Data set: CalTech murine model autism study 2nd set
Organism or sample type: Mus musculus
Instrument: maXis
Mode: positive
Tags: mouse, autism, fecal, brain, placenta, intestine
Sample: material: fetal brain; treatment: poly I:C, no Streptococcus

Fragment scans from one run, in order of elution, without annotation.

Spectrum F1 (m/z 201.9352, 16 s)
#1 201.9329 [100]
#2 129.1397 [26]
#3 112.1141 [22]
#4 142.0239 [11]
#5 140.9158 [5]

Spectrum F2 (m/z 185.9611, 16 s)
#1 185.9608 [100]
#2 126.0042 [15]
#3 124.9267 [7]
#4 112.8811 [6]

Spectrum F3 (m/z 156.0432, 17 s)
#1 156.0436 [100]
#2 110.0712 [15]
#3 137.0521 [9]
#4 146.0311 [7]
#5 130.0586 [3]
#6 128.0180 [3]
#7 82.0524 [3]
#8 110.0299 [3]
#9 93.0469 [2]
#10 112.0526 [2]
#11 124.9397 [2]

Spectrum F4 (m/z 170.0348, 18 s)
#1 170.0364 [100]
#2 152.0240 [25]
#3 154.0168 [5]
#4 125.0746 [4]
#5 126.8866 [4]
#6 128.0158 [4]
#7 152.9982 [3]
#8 124.0859 [3]
#9 136.0649 [3]
#10 151.0585 [2]
#11 152.0714 [2]

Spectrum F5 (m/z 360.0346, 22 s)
#1 360.0330 [100]
#2 152.0592 [26]
#3 182.0849 [21]
#4 136.0771 [10]
#5 184.0719 [10]
#6 165.0544 [9]
#7 148.0639 [6]
#8 197.9554 [4]
#9 123.0441 [4]
#10 177.0401 [3]
#11 330.0661 [3]
#12 214.9518 [3]
#13 229.0621 [3]
#14 247.9672 [3]
#15 133.0569 [3]
#16 198.0377 [3]
#17 224.0641 [3]
#18 272.9594 [2]

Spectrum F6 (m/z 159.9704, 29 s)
#1 159.9685 [100]
#2 113.9655 [49]
#3 97.9734 [41]
#4 146.0253 [16]
#5 131.9720 [13]
#6 139.9634 [12]
#7 145.9833 [11]
#8 141.9643 [9]
#9 113.0922 [9]
#10 115.9772 [8]
#11 142.0055 [7]
#12 124.0767 [7]

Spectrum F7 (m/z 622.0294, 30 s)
#1 622.0289 [100]
#2 540.0051 [15]
#3 558.0161 [6]
#4 455.9916 [4]
#5 311.9499 [4]
#6 289.9408 [4]
#7 148.0616 [4]
#8 245.9337 [4]
#9 152.0632 [4]
#10 393.9683 [4]
#11 288.9383 [3]
#12 243.9413 [3]
#13 274.9266 [3]
#14 329.9592 [3]
#15 267.9344 [3]
#16 299.0745 [3]
#17 478.0047 [3]
#18 270.9718 [3]

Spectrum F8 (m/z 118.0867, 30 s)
#1 118.0877 [100]
#2 118.0672 [12]

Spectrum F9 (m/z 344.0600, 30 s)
#1 344.0606 [100]
#2 215.0183 [12]
#3 163.0771 [11]
#4 137.0458 [6]
#5 136.0602 [6]
#6 165.0574 [6]
#7 132.1007 [5]
#8 245.9584 [4]
#9 197.0179 [4]
#10 195.1042 [4]
#11 199.9845 [4]
#12 340.8205 [4]
#13 144.0514 [4]
#14 201.0420 [4]
#15 170.0246 [4]
#16 298.9421 [3]
#17 308.3479 [3]
#18 131.0005 [3]

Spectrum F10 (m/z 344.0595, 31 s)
#1 344.0609 [100]
#2 170.0426 [8]
#3 171.0440 [7]
#4 342.1677 [6]
#5 334.0418 [6]
#6 136.0610 [5]
#7 284.0469 [5]
#8 105.0336 [5]
#9 124.0613 [5]
#10 215.0188 [4]
#11 190.0430 [4]
#12 159.9911 [4]
#13 332.0036 [4]
#14 301.9962 [4]
#15 306.8115 [4]
#16 317.0001 [4]
#17 140.9870 [4]
#18 248.9312 [4]

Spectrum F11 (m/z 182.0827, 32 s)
#1 136.0760 [100]
#2 182.0820 [79]
#3 165.0563 [68]
#4 159.9709 [32]
#5 123.0444 [31]
#6 141.9616 [15]
#7 147.0434 [11]
#8 137.0833 [9]
#9 119.0518 [7]
#10 113.9656 [6]
#11 166.0596 [6]
#12 95.0517 [5]
#13 177.9825 [5]
#14 97.9699 [4]
#15 160.9758 [4]
#16 137.0648 [3]
#17 157.9772 [3]
#18 131.9749 [2]

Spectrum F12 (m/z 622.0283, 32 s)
#1 622.0303 [100]
#2 540.0049 [12]
#3 558.0197 [6]
#4 289.9408 [4]
#5 247.9385 [4]
#6 331.9464 [3]
#7 287.9488 [3]
#8 457.9896 [3]
#9 475.9846 [3]
#10 245.9306 [3]
#11 243.9519 [2]
#12 248.9200 [2]
#13 136.0650 [2]
#14 212.9189 [2]
#15 274.9337 [2]
#16 416.9718 [2]
#17 267.9434 [2]
#18 158.0497 [2]

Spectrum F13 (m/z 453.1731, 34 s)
#1 322.0782 [100]
#2 132.1009 [67]
#3 258.0608 [53]
#4 304.0714 [34]
#5 137.0466 [33]
#6 276.0738 [26]
#7 212.0554 [23]
#8 240.0453 [20]
#9 286.0525 [17]
#10 276.0446 [13]
#11 323.0741 [12]
#12 174.0425 [12]
#13 132.0714 [11]
#14 222.0412 [11]
#15 86.0960 [10]
#16 176.0336 [9]
#17 270.0857 [9]
#18 84.0430 [9]

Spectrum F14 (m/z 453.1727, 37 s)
#1 322.0778 [100]
#2 132.1029 [52]
#3 194.0454 [37]
#4 276.0710 [31]
#5 212.0558 [30]
#6 304.0699 [27]
#7 258.0628 [17]
#8 240.0534 [11]
#9 130.0523 [10]
#10 86.0953 [9]
#11 166.0475 [7]
#12 137.0342 [7]
#13 286.0660 [7]
#14 138.0505 [6]
#15 222.0453 [5]
#16 85.0321 [5]
#17 166.0672 [5]
#18 192.0535 [5]

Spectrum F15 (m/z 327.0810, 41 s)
#1 327.0773 [100]
#2 187.0688 [19]
#3 198.0353 [18]
#4 292.1382 [16]
#5 181.0652 [15]
#6 296.0277 [15]
#7 76.0400 [14]
#8 92.0337 [14]
#9 152.0309 [13]
#10 239.0224 [13]
#11 192.9989 [12]
#12 272.0260 [12]
#13 180.0265 [11]
#14 192.0570 [11]
#15 195.1411 [11]
#16 307.1649 [11]
#17 173.0973 [11]
#18 209.0378 [11]

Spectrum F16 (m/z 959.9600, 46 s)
#1 545.2637 [100]
#2 957.9808 [88]
#3 245.9312 [79]
#4 418.7774 [69]
#5 802.6591 [62]
#6 342.9214 [57]
#7 953.7365 [57]
#8 406.9555 [55]
#9 489.3360 [55]
#10 705.0175 [55]
#11 601.9035 [52]
#12 743.8882 [52]
#13 593.3167 [50]
#14 490.1417 [48]
#15 337.2729 [45]
#16 723.9720 [43]
#17 716.7969 [40]
#18 710.9290 [38]

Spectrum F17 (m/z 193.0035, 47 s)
#1 170.0676 [100]
#2 136.0626 [20]
#3 146.9953 [16]
#4 165.0054 [11]
#5 164.9839 [10]
#6 120.9378 [9]
#7 130.9662 [9]
#8 137.0661 [8]
#9 88.0217 [8]
#10 152.9547 [7]
#11 165.9773 [7]
#12 178.0686 [7]
#13 183.0166 [7]
#14 133.0892 [7]
#15 170.0137 [6]
#16 74.9499 [6]
#17 116.9649 [5]
#18 162.9737 [5]

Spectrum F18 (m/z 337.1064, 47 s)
#1 337.1060 [100]
#2 244.0554 [11]
#3 276.7026 [11]
#4 303.9875 [11]
#5 242.8989 [10]
#6 272.8788 [10]
#7 283.0069 [9]
#8 110.0700 [9]
#9 234.9767 [9]
#10 254.8794 [9]
#11 290.0659 [9]
#12 84.0446 [8]
#13 289.0003 [8]
#14 100.9904 [8]
#15 154.0308 [8]
#16 275.1958 [8]
#17 160.9918 [8]
#18 178.0666 [8]

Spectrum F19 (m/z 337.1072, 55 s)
#1 337.1031 [100]
#2 262.0065 [21]
#3 116.0701 [19]
#4 284.8795 [16]
#5 258.8937 [16]
#6 281.0248 [15]
#7 283.6866 [13]
#8 151.0225 [12]
#9 305.8426 [12]
#10 283.1473 [11]
#11 331.2173 [11]
#12 230.9851 [11]
#13 279.0802 [11]
#14 308.0843 [10]
#15 310.9014 [9]
#16 205.0405 [8]
#17 291.0416 [8]
#18 240.0222 [8]

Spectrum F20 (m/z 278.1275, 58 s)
#1 163.0629 [100]
#2 278.1295 [22]
#3 164.0674 [16]
#4 163.0365 [16]
#5 187.9940 [11]
#6 181.9859 [11]
#7 177.0494 [11]
#8 235.1547 [10]
#9 97.0262 [10]
#10 188.9850 [9]
#11 237.0263 [8]
#12 123.0522 [8]
#13 150.0606 [7]
#14 206.9304 [7]
#15 241.0270 [7]
#16 130.0554 [7]
#17 146.9674 [7]
#18 177.0906 [6]

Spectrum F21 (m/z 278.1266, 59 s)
#1 163.0649 [100]
#2 278.1263 [27]
#3 209.0158 [15]
#4 177.0117 [11]
#5 206.9973 [11]
#6 160.9898 [11]
#7 164.9847 [11]
#8 268.0363 [10]
#9 164.0653 [10]
#10 214.9649 [10]
#11 215.0631 [10]
#12 267.1189 [9]
#13 161.0234 [9]
#14 180.9814 [8]
#15 81.0356 [7]
#16 208.9768 [7]
#17 251.0841 [6]
#18 249.0273 [5]

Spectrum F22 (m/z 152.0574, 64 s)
#1 152.0560 [100]
#2 135.0308 [12]
#3 119.0494 [12]
#4 110.9191 [11]
#5 146.0273 [9]
#6 105.0553 [9]
#7 110.9731 [9]
#8 136.0159 [6]

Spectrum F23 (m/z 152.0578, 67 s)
#1 152.0558 [100]
#2 128.0241 [24]
#3 135.0313 [16]
#4 130.0178 [11]
#5 133.9996 [11]

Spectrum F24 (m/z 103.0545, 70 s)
#1 103.0541 [100]
#2 88.0230 [25]

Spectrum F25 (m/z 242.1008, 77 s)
#1 242.0985 [100]
#2 162.9947 [17]
#3 138.0796 [11]
#4 165.0853 [10]
#5 210.0707 [9]
#6 200.9064 [9]
#7 228.0313 [8]
#8 144.0587 [7]
#9 197.1628 [7]
#10 127.0482 [7]
#11 178.9227 [7]
#12 182.9513 [7]
#13 84.9630 [6]
#14 224.0610 [5]
#15 168.9245 [5]

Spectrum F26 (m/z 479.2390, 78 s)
#1 479.2367 [100]
#2 231.0960 [12]
#3 473.5629 [12]
#4 473.2354 [12]
#5 477.1742 [10]
#6 440.4370 [8]
#7 143.1466 [7]
#8 155.9950 [7]
#9 215.1031 [7]
#10 283.1505 [7]
#11 223.0613 [7]
#12 364.1640 [7]
#13 84.0460 [7]
#14 151.0392 [7]
#15 319.0643 [7]
#16 381.1177 [7]
#17 307.3168 [6]
#18 327.1655 [6]

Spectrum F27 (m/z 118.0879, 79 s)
#1 118.0871 [100]
#2 97.9505 [12]
#3 87.0490 [11]
#4 94.9461 [10]

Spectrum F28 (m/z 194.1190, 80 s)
#1 194.1214 [100]
#2 135.0432 [12]
#3 136.0513 [12]
#4 175.1237 [7]
#5 182.9570 [6]
#6 137.0086 [5]
#7 164.9858 [4]
#8 190.0066 [4]
#9 170.0157 [4]
#10 156.9762 [3]
#11 166.9854 [3]

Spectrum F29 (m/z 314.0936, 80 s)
#1 136.0619 [100]
#2 149.0606 [45]
#3 314.0960 [28]
#4 97.0314 [23]
#5 102.0612 [23]
#6 130.0520 [18]
#7 234.1753 [18]
#8 153.0163 [16]
#9 106.0435 [15]
#10 202.0158 [15]
#11 84.0361 [14]
#12 242.9829 [14]
#13 298.9086 [14]
#14 148.0155 [13]
#15 164.0557 [13]
#16 247.0900 [13]
#17 198.1270 [12]
#18 131.0983 [12]

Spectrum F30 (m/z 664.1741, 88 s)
#1 664.1746 [100]
#2 566.1930 [49]
#3 437.1542 [30]
#4 567.2020 [14]
#5 293.0970 [11]
#6 438.1581 [10]
#7 177.0369 [9]
#8 535.1384 [8]
#9 548.1794 [7]
#10 231.0437 [7]
#11 259.1173 [6]
#12 183.1144 [6]
#13 184.0965 [6]
#14 568.1929 [5]
#15 569.1982 [5]
#16 136.0599 [5]
#17 313.1440 [5]
#18 142.0876 [4]
